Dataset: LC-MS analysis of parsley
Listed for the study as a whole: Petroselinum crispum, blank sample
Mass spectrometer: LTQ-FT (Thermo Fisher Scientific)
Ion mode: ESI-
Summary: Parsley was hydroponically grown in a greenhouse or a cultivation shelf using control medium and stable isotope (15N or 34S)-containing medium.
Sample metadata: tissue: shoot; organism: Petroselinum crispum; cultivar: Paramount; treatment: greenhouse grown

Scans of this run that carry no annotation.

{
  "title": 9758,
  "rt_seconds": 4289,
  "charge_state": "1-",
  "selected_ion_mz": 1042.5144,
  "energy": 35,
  "mz": [306.1573, 644.3623, 706.5713, 711.6465, 712.4540, 769.2180, 952.1901, 954.0385, 980.4432, 992.4553, 998.2812, 1006.0872, 1024.4050],
  "intensity": [100, 6, 7, 9, 9, 7, 5, 10, 4, 15, 18, 10, 56]
}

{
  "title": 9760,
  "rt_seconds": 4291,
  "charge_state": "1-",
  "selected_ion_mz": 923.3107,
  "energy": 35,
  "mz": [519.3739, 549.2737, 550.2513, 567.3373, 568.2304, 700.1962, 712.0919, 726.9189, 728.1634, 730.1205, 747.3574, 748.3978, 781.4343, 782.2534, 844.1541, 862.2285, 875.6367, 876.2998, 880.4077, 888.1311, 894.5423, 906.2226],
  "intensity": [5, 2, 6, 7, 11, 3, 3, 6, 47, 18, 17, 31, 6, 16, 2, 3, 6, 67, 2, 14, 2, 100]
}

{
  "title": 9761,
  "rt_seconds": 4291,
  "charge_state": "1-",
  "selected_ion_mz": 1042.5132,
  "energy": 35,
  "mz": [306.0454, 377.2513, 635.8024, 711.8273, 746.8191, 880.4176, 956.2535, 957.8606, 982.3931, 983.5789, 998.4817, 1006.3330, 1008.4490, 1020.1420, 1024.0500, 1024.6589, 1027.8638, 1040.7739],
  "intensity": [100, 7, 9, 5, 6, 5, 7, 18, 9, 6, 18, 7, 17, 4, 54, 23, 8, 5]
}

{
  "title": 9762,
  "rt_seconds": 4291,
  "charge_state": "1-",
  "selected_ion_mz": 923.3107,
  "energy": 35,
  "mz": [343.0330, 352.9596, 519.1479, 553.1893, 567.9739, 569.1652, 683.2187, 713.5269, 726.2252, 728.2049, 729.1415, 731.1198, 739.5047, 748.5507, 749.2313, 783.1865, 791.3118, 838.4394, 877.1778, 881.5928, 889.1445, 907.3244],
  "intensity": [4, 3, 3, 6, 6, 3, 5, 7, 5, 7, 26, 8, 3, 16, 20, 9, 3, 4, 45, 9, 6, 100]
}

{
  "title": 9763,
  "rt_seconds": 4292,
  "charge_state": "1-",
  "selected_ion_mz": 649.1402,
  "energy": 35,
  "mz": [269.1940, 286.1335, 327.2976, 375.2892, 402.9728, 474.2224, 503.6076, 511.3311, 512.1575, 514.1481, 528.5004, 542.0771, 590.4581, 591.7966, 602.8948, 604.1102, 604.7404, 606.1807, 611.3360, 631.2095, 632.2798, 636.3320],
  "intensity": [3, 3, 3, 5, 5, 3, 3, 9, 5, 5, 4, 3, 7, 5, 2, 17, 5, 100, 6, 19, 10, 3]
}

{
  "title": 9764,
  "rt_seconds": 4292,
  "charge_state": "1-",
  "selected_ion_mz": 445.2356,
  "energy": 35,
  "mz": [166.9568, 185.0308, 275.1681, 277.2813, 381.0858, 399.3170, 401.2433, 427.3372],
  "intensity": [2, 1, 1, 100, 8, 1, 2, 2]
}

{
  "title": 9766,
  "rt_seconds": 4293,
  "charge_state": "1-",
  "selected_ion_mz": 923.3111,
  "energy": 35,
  "mz": [264.2632, 355.8067, 520.3019, 551.2979, 569.1710, 697.0665, 714.3063, 717.2416, 726.6878, 727.4573, 728.2773, 729.2452, 731.1481, 747.4401, 748.5042, 749.2267, 782.1265, 783.2507, 877.2032, 889.0414, 903.1890, 907.1445],
  "intensity": [3, 3, 6, 4, 5, 3, 4, 5, 4, 3, 5, 22, 11, 18, 13, 27, 5, 13, 56, 8, 3, 100]
}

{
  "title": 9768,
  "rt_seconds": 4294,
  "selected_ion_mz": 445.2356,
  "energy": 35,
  "mz": [167.0082, 184.8859, 277.1987, 381.0861, 385.2291, 399.1498, 401.2346, 409.1424, 417.1657, 427.0505],
  "intensity": [2, 2, 100, 7, 2, 4, 3, 1, 1, 2]
}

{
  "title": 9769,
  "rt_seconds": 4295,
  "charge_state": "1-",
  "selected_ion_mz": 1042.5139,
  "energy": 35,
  "mz": [306.0252, 307.1405, 477.2191, 563.2023, 611.9269, 667.3770, 731.9282, 767.6454, 781.0014, 823.4301, 863.9360, 904.5671, 981.7219, 999.2770, 1000.9292, 1010.9828, 1025.4142],
  "intensity": [100, 95, 34, 44, 14, 19, 29, 31, 17, 20, 26, 46, 37, 49, 26, 24, 13]
}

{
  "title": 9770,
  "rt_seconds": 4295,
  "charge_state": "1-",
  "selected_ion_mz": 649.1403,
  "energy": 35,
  "mz": [240.9328, 269.0994, 292.0450, 341.1083, 425.3271, 427.8575, 433.2779, 457.9509, 459.0036, 466.0990, 484.0588, 506.3966, 520.3595, 575.4020, 589.7332, 590.6279, 603.4459, 604.3626, 606.1807, 613.4742, 614.8074, 622.1448],
  "intensity": [5, 4, 2, 1, 4, 2, 1, 1, 1, 1, 1, 3, 2, 2, 3, 7, 6, 24, 100, 4, 5, 11]
}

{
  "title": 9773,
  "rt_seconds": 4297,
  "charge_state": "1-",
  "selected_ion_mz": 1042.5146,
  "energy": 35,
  "mz": [306.1954, 307.3648, 595.3933, 668.4653, 713.7393, 720.6946, 795.1780, 874.2538, 890.8344, 923.3470, 933.4138, 947.4061, 956.1930, 977.7290, 998.8422, 1007.4391, 1010.4512, 1022.8380, 1025.1619],
  "intensity": [100, 22, 11, 18, 9, 10, 7, 12, 8, 18, 14, 18, 22, 5, 26, 11, 13, 11, 19]
}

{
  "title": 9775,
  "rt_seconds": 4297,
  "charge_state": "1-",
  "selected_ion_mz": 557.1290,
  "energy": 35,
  "mz": [173.0911, 273.3144, 349.4068, 361.4128, 399.3269, 423.0708, 425.1527, 427.1962, 469.2863, 471.2502, 472.8332, 492.7883, 494.2015, 496.6688, 497.3596, 510.9061, 513.1722, 516.8351, 521.2211, 538.1497, 539.4102, 540.2142],
  "intensity": [1, 1, 2, 1, 1, 1, 2, 1, 4, 3, 2, 2, 1, 3, 1, 3, 100, 2, 3, 4, 4, 2]
}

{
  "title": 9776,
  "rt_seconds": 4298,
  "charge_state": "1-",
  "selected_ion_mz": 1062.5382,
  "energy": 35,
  "mz": [306.2344, 348.1131, 447.3419, 579.4434, 591.4606, 789.2061, 897.2396, 915.4215, 921.6589, 925.1423, 927.5995, 933.5198, 958.4797, 968.6381, 978.4950, 1000.3140, 1008.4792, 1014.1382, 1015.8645, 1018.1963, 1044.3082],
  "intensity": [100, 13, 9, 16, 20, 21, 18, 8, 22, 20, 16, 8, 31, 20, 13, 24, 6, 8, 41, 17, 25]
}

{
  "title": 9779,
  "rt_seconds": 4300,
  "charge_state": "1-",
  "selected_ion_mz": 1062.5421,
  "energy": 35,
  "mz": [306.1087, 374.2898, 505.5366, 518.4020, 718.1670, 719.8235, 735.1627, 922.5748, 933.1790, 934.6284, 958.5989, 964.8256, 974.5336, 982.6968, 987.6324, 1000.5863, 1015.7977, 1017.8666, 1044.2184],
  "intensity": [100, 15, 40, 43, 46, 40, 23, 18, 20, 18, 20, 18, 41, 70, 23, 66, 36, 24, 75]
}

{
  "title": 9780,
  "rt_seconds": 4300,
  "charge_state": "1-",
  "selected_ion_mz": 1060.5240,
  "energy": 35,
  "mz": [688.3605, 895.4951, 937.7583, 967.6638, 998.5879, 1000.1932, 1013.7021, 1014.9537, 1016.3268, 1028.3402, 1036.3192, 1042.4155, 1044.8545],
  "intensity": [13, 11, 7, 11, 34, 10, 100, 58, 24, 7, 9, 31, 21]
}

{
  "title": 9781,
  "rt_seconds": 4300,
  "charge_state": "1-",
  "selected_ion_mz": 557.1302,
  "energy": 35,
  "mz": [325.3498, 345.2336, 413.1389, 417.4100, 422.8735, 424.1913, 437.3843, 453.2624, 468.9849, 471.3446, 475.3957, 477.5828, 481.3983, 510.5034, 511.2337, 513.1517, 527.3079, 535.0689, 537.3394],
  "intensity": [4, 1, 2, 2, 3, 3, 1, 1, 2, 2, 2, 1, 2, 2, 4, 100, 2, 4, 1]
}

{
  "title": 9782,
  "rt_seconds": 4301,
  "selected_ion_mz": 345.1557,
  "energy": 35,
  "mz": [112.9722, 125.0291, 160.9584, 183.1222, 198.0704, 225.0839, 255.0242, 271.7229, 273.2084, 279.2002, 281.0547, 283.3375, 285.1059, 297.1008, 299.2226, 301.2224, 306.2262, 309.2645, 311.2929, 313.3824, 325.8644, 327.1793],
  "intensity": [14, 4, 58, 100, 4, 5, 10, 7, 7, 5, 18, 20, 7, 3, 14, 50, 5, 8, 10, 4, 7, 79]
}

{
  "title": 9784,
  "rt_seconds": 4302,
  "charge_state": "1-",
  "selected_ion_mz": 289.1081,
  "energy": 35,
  "mz": [189.2123, 199.0692, 201.1045, 212.2231, 217.2028, 227.1039, 230.1762, 245.0848, 271.2751],
  "intensity": [7, 8, 79, 1, 76, 22, 2, 100, 4]
}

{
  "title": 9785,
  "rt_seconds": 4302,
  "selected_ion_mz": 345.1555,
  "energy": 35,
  "mz": [129.0414, 142.9873, 161.0149, 182.9894, 210.9388, 215.2318, 225.2021, 271.2574, 273.1537, 281.1498, 283.2507, 285.3244, 287.2864, 299.1621, 301.1971, 305.2268, 311.3212, 314.9883, 316.7491, 326.3447, 327.3380, 328.2410],
  "intensity": [4, 4, 68, 100, 6, 5, 4, 7, 8, 27, 6, 6, 7, 11, 52, 4, 3, 3, 4, 5, 56, 5]
}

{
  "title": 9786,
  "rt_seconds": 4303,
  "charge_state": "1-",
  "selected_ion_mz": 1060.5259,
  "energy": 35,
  "mz": [306.3435, 335.7967, 474.3367, 586.9280, 593.3132, 637.9904, 725.1993, 805.4583, 864.4691, 865.0831, 895.2179, 914.1111, 970.6296, 976.2192, 995.9441, 998.3398, 1011.1272, 1013.9070, 1014.8816, 1042.3854, 1046.1033],
  "intensity": [37, 10, 8, 23, 8, 16, 6, 18, 6, 13, 21, 14, 12, 14, 36, 54, 17, 100, 83, 29, 9]
}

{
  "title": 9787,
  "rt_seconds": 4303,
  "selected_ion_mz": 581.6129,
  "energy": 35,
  "mz": [239.2726, 249.2174, 281.0486, 285.3163, 289.2265, 313.2360, 331.1480, 399.3836, 414.0679, 487.2692, 493.4019, 494.3709, 495.1531, 514.9477, 518.2338, 535.2620, 537.3100, 538.3760, 545.7213, 553.0556, 562.6317, 563.4296],
  "intensity": [2, 2, 8, 3, 2, 2, 4, 3, 2, 2, 39, 7, 3, 2, 3, 10, 100, 25, 2, 2, 4, 10]
}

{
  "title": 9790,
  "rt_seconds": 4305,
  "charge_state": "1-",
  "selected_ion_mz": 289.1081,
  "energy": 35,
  "mz": [189.1652, 199.2121, 201.2082, 209.1535, 212.1343, 217.0847, 227.1289, 230.2201, 245.2056, 271.3298],
  "intensity": [4, 9, 76, 1, 1, 82, 22, 2, 100, 3]
}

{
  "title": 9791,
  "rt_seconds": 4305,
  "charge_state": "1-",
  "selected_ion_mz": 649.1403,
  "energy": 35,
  "mz": [285.1627, 377.3146, 441.3115, 473.2455, 565.0696, 574.8876, 587.8790, 602.8123, 605.2020, 607.2321, 613.1491, 618.3243, 631.1669],
  "intensity": [1, 1, 2, 2, 1, 1, 1, 3, 100, 4, 2, 1, 3]
}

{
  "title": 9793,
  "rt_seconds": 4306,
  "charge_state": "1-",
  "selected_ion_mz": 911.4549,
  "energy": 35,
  "mz": [484.3039, 502.1462, 515.1621, 714.3624, 715.3803, 728.0876, 731.3605, 762.2849, 767.1807, 767.8279, 768.8778, 769.4898, 780.5746, 823.4420, 824.4763, 849.3372, 863.1668, 863.9210, 867.4503, 875.6266, 881.4722, 893.2807],
  "intensity": [7, 4, 3, 10, 10, 5, 4, 13, 4, 3, 3, 3, 4, 3, 13, 39, 19, 7, 8, 7, 76, 100]
}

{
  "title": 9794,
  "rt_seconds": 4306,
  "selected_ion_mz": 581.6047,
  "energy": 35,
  "mz": [169.1330, 251.0809, 252.9664, 281.0594, 313.2800, 331.0515, 368.4280, 381.1884, 399.2063, 412.2699, 431.1254, 436.3147, 450.3066, 485.1932, 487.4964, 493.3279, 494.4139, 535.4169, 537.3259, 538.2836, 545.2210, 563.8721],
  "intensity": [3, 3, 3, 13, 5, 11, 4, 11, 3, 6, 6, 3, 4, 3, 3, 19, 4, 7, 100, 15, 3, 10]
}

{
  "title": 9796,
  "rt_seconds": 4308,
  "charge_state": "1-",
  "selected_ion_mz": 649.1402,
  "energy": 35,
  "mz": [299.1393, 305.0612, 361.9813, 541.1177, 553.1569, 563.3495, 575.6451, 577.3745, 579.3688, 588.3323, 589.3160, 605.2043, 612.9589, 629.5381, 631.1268, 631.8623],
  "intensity": [2, 2, 1, 1, 2, 2, 2, 1, 2, 2, 3, 100, 2, 3, 1, 4]
}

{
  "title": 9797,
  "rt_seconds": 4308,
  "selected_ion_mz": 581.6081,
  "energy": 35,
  "mz": [281.0239, 287.1096, 313.2418, 319.1389, 331.1258, 381.2181, 423.3368, 429.1093, 475.3467, 493.3277, 519.5534, 520.2749, 521.3371, 528.9111, 530.8465, 534.9818, 535.9204, 537.3803, 538.2742, 544.8981, 564.1619, 571.7084],
  "intensity": [3, 3, 6, 3, 11, 15, 3, 4, 4, 33, 5, 3, 9, 4, 4, 5, 3, 100, 17, 3, 5, 3]
}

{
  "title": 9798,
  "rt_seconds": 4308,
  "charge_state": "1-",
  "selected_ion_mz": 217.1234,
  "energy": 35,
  "mz": [124.9627, 145.0960, 159.1266, 161.1495, 171.1163, 173.1351, 174.1240, 175.1148, 181.0477, 183.1494, 187.0966, 189.1015, 194.9793, 197.2021, 199.1177, 202.1770],
  "intensity": [1, 2, 6, 3, 3, 7, 1, 12, 3, 2, 13, 100, 1, 8, 42, 14]
}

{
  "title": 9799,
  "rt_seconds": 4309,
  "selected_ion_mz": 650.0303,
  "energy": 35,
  "mz": [316.9332, 321.2928, 357.2639, 406.2589, 445.3108, 474.3465, 488.2734, 499.9687, 516.9269, 518.4991, 581.1118, 583.2603, 589.1100, 604.5757, 606.0055, 610.0593, 612.4092, 614.0756, 617.1758, 618.0180, 631.5712, 641.2674],
  "intensity": [5, 4, 4, 13, 4, 4, 4, 7, 5, 11, 14, 8, 15, 11, 100, 4, 6, 11, 7, 6, 7, 7]
}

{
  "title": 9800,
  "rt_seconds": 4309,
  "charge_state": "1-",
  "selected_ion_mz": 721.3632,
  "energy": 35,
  "mz": [325.3318, 363.4117, 397.1355, 467.4473, 477.0444, 483.4013, 484.2883, 528.9753, 578.7443, 591.7028, 592.9050, 609.6028, 612.7934, 629.3587, 636.0368, 642.6268, 659.4982, 675.1934, 677.7894, 698.6053, 702.9601, 703.7914],
  "intensity": [1, 2, 16, 4, 2, 11, 3, 1, 2, 1, 1, 2, 2, 2, 3, 2, 2, 100, 3, 1, 2, 1]
}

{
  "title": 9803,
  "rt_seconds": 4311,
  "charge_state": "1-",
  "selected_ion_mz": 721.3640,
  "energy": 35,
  "mz": [397.2324, 415.4081, 483.4208, 484.4003, 519.1318, 545.0604, 577.6768, 579.3510, 648.1625, 657.5035, 673.6173, 675.1649, 677.4753, 699.3046, 702.7325],
  "intensity": [13, 3, 1, 5, 2, 1, 2, 1, 1, 2, 1, 100, 1, 1, 3]
}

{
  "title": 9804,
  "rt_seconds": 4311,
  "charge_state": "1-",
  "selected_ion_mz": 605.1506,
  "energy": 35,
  "mz": [269.1321, 311.0627, 443.1400, 455.0840, 473.2487, 545.2103, 563.2059],
  "intensity": [100, 5, 7, 3, 39, 33, 85]
}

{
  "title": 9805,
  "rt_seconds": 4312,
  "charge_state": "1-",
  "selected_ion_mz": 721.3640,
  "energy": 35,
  "mz": [392.2653, 397.1661, 398.0519, 453.9660, 486.0894, 546.2985, 587.5724, 592.8356, 617.8004, 629.3607, 638.7051, 641.2175, 656.4941, 674.4772, 675.4129, 676.1062, 678.0743, 690.6791, 699.9987, 701.7692, 703.9762, 704.6533],
  "intensity": [2, 20, 12, 4, 3, 5, 5, 5, 4, 8, 3, 3, 6, 4, 19, 100, 4, 6, 4, 3, 6, 4]
}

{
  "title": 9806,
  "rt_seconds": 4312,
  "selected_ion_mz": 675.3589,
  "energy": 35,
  "mz": [235.0774, 253.2247, 287.0940, 305.0784, 361.2661, 397.1888, 415.2272, 422.1368, 425.0316, 453.3560, 587.2133, 597.3626, 605.3150, 611.0954, 615.3408, 629.3757, 631.3410, 645.6337, 652.0527, 655.0135, 656.9960, 660.8231],
  "intensity": [5, 2, 6, 3, 2, 100, 32, 1, 1, 1, 3, 1, 1, 1, 1, 3, 1, 3, 2, 2, 2, 1]
}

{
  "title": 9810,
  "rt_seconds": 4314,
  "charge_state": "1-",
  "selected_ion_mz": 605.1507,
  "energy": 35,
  "mz": [225.0392, 269.0357, 270.0045, 311.1706, 443.0826, 455.0989, 473.2056, 545.1859, 563.2532],
  "intensity": [1, 100, 1, 5, 6, 2, 28, 35, 69]
}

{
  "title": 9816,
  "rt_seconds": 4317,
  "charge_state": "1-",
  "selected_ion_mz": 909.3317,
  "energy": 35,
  "mz": [397.1158, 503.5103, 518.2471, 698.7324, 699.4235, 711.6277, 712.4910, 713.3666, 715.1108, 727.2818, 733.3219, 738.8332, 755.3016, 767.3511, 773.2344, 785.1943, 824.9774, 844.8907, 861.3064, 865.1721, 873.3871, 891.3018],
  "intensity": [2, 2, 3, 2, 3, 2, 15, 93, 3, 24, 13, 1, 2, 24, 1, 2, 1, 4, 94, 1, 12, 100]
}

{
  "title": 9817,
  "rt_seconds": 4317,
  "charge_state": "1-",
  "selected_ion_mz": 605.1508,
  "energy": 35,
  "mz": [196.8545, 242.2112, 269.0526, 270.1593, 311.1362, 312.3416, 431.8314, 443.2133, 444.1696, 449.3862, 456.1732, 473.0546, 474.1897, 483.9506, 506.3076, 519.3581, 544.9944, 546.2278, 560.1515, 563.2426, 564.1920, 583.7236],
  "intensity": [2, 1, 73, 95, 3, 3, 3, 2, 2, 2, 5, 8, 33, 2, 3, 3, 6, 56, 2, 27, 100, 2]
}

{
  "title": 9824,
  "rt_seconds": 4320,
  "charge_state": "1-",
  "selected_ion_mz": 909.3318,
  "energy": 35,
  "mz": [504.3383, 551.1199, 665.5102, 692.0682, 697.4674, 699.2980, 701.1454, 711.3231, 712.2151, 713.3995, 715.0306, 727.3052, 733.2015, 767.1839, 769.5192, 785.1396, 793.3129, 845.3302, 861.3600, 865.5397, 873.4789, 891.3087],
  "intensity": [2, 2, 2, 2, 5, 12, 2, 8, 7, 100, 4, 22, 10, 33, 2, 3, 2, 2, 84, 2, 12, 93]
}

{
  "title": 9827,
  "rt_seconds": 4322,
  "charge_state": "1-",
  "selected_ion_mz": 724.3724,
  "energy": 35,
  "mz": [301.8581, 323.9709, 369.0655, 386.2548, 392.7060, 398.3983, 399.2594, 400.1055, 450.1093, 464.2088, 476.1644, 505.9715, 563.1341, 676.3901, 677.1064, 678.2113, 680.1504, 680.8544, 696.7180, 701.7589, 703.5414, 704.9819],
  "intensity": [4, 3, 10, 12, 9, 4, 18, 4, 8, 36, 4, 4, 10, 5, 14, 100, 5, 4, 7, 6, 8, 12]
}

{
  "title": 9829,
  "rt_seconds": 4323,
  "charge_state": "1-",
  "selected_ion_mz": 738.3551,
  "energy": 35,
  "mz": [277.2028, 279.0714, 339.4099, 383.9811, 393.8785, 401.1744, 402.0095, 443.3433, 474.5400, 552.5276, 587.2787, 588.2541, 590.6734, 606.3978, 630.9139, 678.3213, 691.5899, 694.0942, 695.2800, 696.2986, 715.7878, 720.6046],
  "intensity": [19, 13, 12, 12, 14, 100, 26, 21, 15, 18, 22, 53, 12, 21, 50, 25, 27, 21, 16, 82, 13, 26]
}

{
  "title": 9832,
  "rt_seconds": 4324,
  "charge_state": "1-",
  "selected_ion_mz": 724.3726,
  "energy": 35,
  "mz": [226.9021, 398.0687, 399.1345, 400.2900, 446.0583, 464.1031, 469.9937, 496.1439, 558.3828, 562.3050, 592.8622, 632.3565, 637.3619, 638.9056, 639.9000, 675.9759, 677.5488, 678.3417, 679.9993, 703.7127, 704.7126, 706.5955],
  "intensity": [6, 9, 17, 9, 7, 24, 6, 8, 6, 9, 6, 15, 9, 9, 8, 9, 54, 100, 6, 8, 28, 6]
}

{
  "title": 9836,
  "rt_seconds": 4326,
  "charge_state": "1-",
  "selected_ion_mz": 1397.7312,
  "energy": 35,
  "mz": [604.6981, 1021.3275, 1106.6302, 1263.3912, 1379.2664],
  "intensity": [79, 96, 47, 100, 47]
}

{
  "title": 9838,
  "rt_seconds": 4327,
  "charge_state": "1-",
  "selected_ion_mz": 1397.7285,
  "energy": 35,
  "mz": [803.4178, 893.7483, 945.9402, 995.6515, 1377.6952],
  "intensity": [57, 46, 66, 100, 49]
}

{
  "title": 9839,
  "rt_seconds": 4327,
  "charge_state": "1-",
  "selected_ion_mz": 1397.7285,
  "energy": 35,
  "mz": [979.4893],
  "intensity": [100]
}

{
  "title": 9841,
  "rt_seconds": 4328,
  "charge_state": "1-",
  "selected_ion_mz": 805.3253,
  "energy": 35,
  "mz": [307.0112, 321.0348, 355.0202, 397.2876, 479.6884, 495.2532, 564.2156, 587.0767, 597.3930, 675.2341, 683.2545, 701.1559, 707.2750, 713.4821, 720.9282, 758.2968, 759.0617, 759.7160, 772.9985, 775.6982, 784.8671, 787.4753],
  "intensity": [8, 12, 11, 18, 6, 9, 14, 11, 15, 71, 6, 11, 11, 14, 21, 60, 100, 11, 24, 15, 7, 38]
}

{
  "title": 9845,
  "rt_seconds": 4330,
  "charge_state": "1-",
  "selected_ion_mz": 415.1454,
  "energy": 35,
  "mz": [125.0259, 131.0317, 143.1817, 148.8340, 159.1730, 161.0152, 179.0112, 221.1986, 235.1125, 253.2064, 262.9895, 287.1719, 305.1449, 323.2016, 335.3209, 355.2624, 369.1772, 370.3133, 371.0870, 379.2988, 397.1227, 399.2204],
  "intensity": [12, 13, 26, 10, 10, 32, 81, 15, 74, 100, 13, 39, 12, 16, 14, 14, 17, 13, 20, 9, 95, 36]
}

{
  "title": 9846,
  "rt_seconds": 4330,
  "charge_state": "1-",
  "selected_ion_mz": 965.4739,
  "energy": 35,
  "mz": [298.1383, 409.1147, 414.6538, 545.0865, 654.2087, 679.0219, 700.5479, 703.7163, 717.2149, 722.0389, 733.5363, 764.2954, 783.1713, 788.8858, 850.1597, 880.8836, 905.6392, 918.7076, 921.3009],
  "intensity": [15, 15, 7, 31, 17, 18, 10, 12, 20, 28, 13, 8, 18, 13, 36, 10, 7, 64, 100]
}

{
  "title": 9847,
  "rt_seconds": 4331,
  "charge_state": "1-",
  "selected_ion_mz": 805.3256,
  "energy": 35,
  "mz": [329.3907, 346.9833, 397.0709, 417.3267, 503.2265, 528.4807, 543.4012, 569.4383, 597.3110, 674.3907, 675.2830, 703.4469, 707.4131, 712.5723, 721.2045, 758.4307, 759.2490, 761.0903, 764.7967, 783.1502, 785.6713, 787.1448],
  "intensity": [5, 7, 6, 25, 10, 4, 4, 5, 8, 11, 55, 5, 8, 8, 19, 63, 100, 8, 5, 7, 8, 25]
}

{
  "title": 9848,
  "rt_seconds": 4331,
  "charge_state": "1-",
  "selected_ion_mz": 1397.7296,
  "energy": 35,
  "mz": [1350.9309],
  "intensity": [100]
}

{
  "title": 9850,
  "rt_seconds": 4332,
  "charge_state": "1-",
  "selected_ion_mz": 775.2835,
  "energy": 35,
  "mz": [313.1551, 376.9734, 410.4589, 714.8181, 728.4907, 729.5166, 731.3250, 743.4045, 755.1890],
  "intensity": [1, 1, 1, 1, 7, 100, 5, 2, 1]
}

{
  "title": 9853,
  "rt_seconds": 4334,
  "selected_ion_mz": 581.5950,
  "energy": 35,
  "mz": [218.9430, 252.7686, 269.1100, 281.1238, 323.2646, 331.0353, 381.1077, 382.3998, 431.4775, 460.1694, 477.0729, 485.1146, 487.3950, 493.3585, 497.8140, 535.0635, 537.2595, 538.1068, 553.2090, 562.6218, 563.3555, 564.4923],
  "intensity": [11, 16, 12, 52, 12, 18, 64, 18, 23, 9, 12, 11, 15, 46, 9, 23, 100, 12, 10, 10, 71, 15]
}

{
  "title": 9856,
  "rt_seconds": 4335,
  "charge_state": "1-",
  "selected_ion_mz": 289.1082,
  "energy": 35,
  "mz": [189.2294, 199.0536, 201.0917, 203.1180, 209.1515, 212.2130, 217.1372, 227.0691, 230.1927, 245.0952, 271.2331],
  "intensity": [3, 9, 79, 4, 2, 2, 90, 25, 3, 100, 6]
}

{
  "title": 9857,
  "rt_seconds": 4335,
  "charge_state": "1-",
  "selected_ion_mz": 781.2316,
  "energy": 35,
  "mz": [277.2099, 397.1053, 495.9399, 513.6933, 530.8940, 533.1196, 563.4494, 567.0643, 581.0876, 637.9067, 644.0679, 676.5779, 700.0892, 701.6387, 730.6696, 735.5802, 737.1100, 737.7178, 742.1296, 745.5713, 761.0942, 763.3627],
  "intensity": [3, 5, 4, 3, 11, 8, 3, 9, 15, 2, 6, 3, 4, 5, 4, 9, 100, 14, 3, 9, 13, 54]
}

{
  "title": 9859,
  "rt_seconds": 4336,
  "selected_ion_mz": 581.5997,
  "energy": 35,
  "mz": [169.0676, 193.0997, 219.2205, 253.2232, 280.9808, 291.0885, 305.1643, 310.0606, 318.8047, 331.0568, 351.3278, 380.9908, 409.1766, 465.4579, 493.4506, 496.6945, 519.4743, 535.4281, 537.4371, 538.5885, 561.2296, 563.0820],
  "intensity": [12, 15, 20, 16, 71, 18, 15, 11, 12, 79, 11, 73, 12, 12, 49, 22, 22, 30, 100, 14, 20, 59]
}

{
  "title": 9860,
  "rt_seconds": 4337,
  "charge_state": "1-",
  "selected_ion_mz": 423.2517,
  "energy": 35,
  "mz": [167.0586, 185.1837, 255.2560, 256.2709, 378.0558],
  "intensity": [2, 1, 100, 89, 1]
}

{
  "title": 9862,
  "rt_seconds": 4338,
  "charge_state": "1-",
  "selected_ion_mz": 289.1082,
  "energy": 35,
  "mz": [189.1499, 199.1213, 201.0863, 203.1086, 217.1922, 227.1951, 230.1771, 245.1785, 271.3327],
  "intensity": [5, 8, 78, 3, 78, 22, 1, 100, 4]
}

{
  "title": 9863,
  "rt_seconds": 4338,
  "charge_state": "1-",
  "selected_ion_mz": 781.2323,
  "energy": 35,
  "mz": [317.1956, 431.0156, 457.3604, 481.1943, 495.2183, 531.1269, 532.6917, 581.0138, 586.3779, 665.2856, 668.3544, 697.3440, 716.6638, 720.5436, 723.6268, 734.9439, 737.1595, 739.5932, 745.5981, 749.1826, 758.5501, 763.5016],
  "intensity": [8, 5, 8, 6, 6, 5, 4, 10, 5, 5, 9, 9, 20, 8, 10, 6, 100, 5, 6, 8, 17, 44]
}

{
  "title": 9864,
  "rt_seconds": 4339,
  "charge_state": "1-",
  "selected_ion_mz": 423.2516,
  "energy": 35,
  "mz": [167.0993, 184.9927, 255.2444, 256.2561, 395.7480, 404.9174, 406.4751],
  "intensity": [1, 2, 100, 91, 1, 2, 2]
}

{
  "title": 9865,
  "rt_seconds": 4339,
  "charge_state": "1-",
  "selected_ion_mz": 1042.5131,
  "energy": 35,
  "mz": [296.3661, 306.1426, 781.2810, 796.5227, 883.7936, 980.5725, 995.9348, 1024.4407],
  "intensity": [9, 100, 22, 7, 16, 21, 64, 54]
}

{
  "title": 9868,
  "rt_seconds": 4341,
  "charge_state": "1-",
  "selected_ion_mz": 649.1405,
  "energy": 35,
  "mz": [313.3066, 415.4768, 471.4058, 472.4012, 563.0103, 571.7778, 577.2991, 581.3240, 587.9726, 591.3077, 603.4617, 605.2268, 606.3712, 613.1269, 621.4976, 626.7801, 634.5007],
  "intensity": [3, 1, 1, 1, 3, 1, 1, 3, 1, 1, 3, 100, 3, 1, 2, 2, 2]
}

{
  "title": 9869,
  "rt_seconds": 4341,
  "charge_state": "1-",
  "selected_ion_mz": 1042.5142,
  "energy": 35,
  "mz": [306.1813, 623.1754, 714.1630, 922.6455, 944.3755, 949.5477, 965.3127, 967.7693, 980.6013, 1024.2832],
  "intensity": [100, 7, 10, 9, 5, 4, 3, 9, 13, 51]
}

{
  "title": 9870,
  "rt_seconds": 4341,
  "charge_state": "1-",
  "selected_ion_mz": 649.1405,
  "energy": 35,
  "mz": [252.2999, 358.2885, 398.2838, 413.2692, 423.1776, 485.3650, 489.3840, 562.3043, 585.9090, 588.2383, 590.3445, 604.3466, 605.5735, 606.3270, 608.1966, 612.0129, 613.4047, 615.4564, 627.6893, 631.3097, 632.4252, 636.6218],
  "intensity": [3, 2, 3, 4, 3, 10, 4, 3, 5, 3, 14, 15, 11, 100, 3, 8, 4, 3, 11, 7, 4, 3]
}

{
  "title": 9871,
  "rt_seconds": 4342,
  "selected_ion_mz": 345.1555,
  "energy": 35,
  "mz": [101.0582, 112.8842, 124.9553, 142.9478, 146.8598, 160.9762, 183.1181, 200.7905, 229.1921, 243.2174, 253.1987, 280.9895, 283.3212, 285.1053, 287.0800, 301.1413, 309.1482, 311.0378, 318.2860, 326.7131, 328.2368, 332.3275],
  "intensity": [3, 3, 3, 3, 3, 33, 100, 3, 4, 2, 4, 8, 3, 5, 7, 32, 3, 2, 6, 20, 3, 5]
}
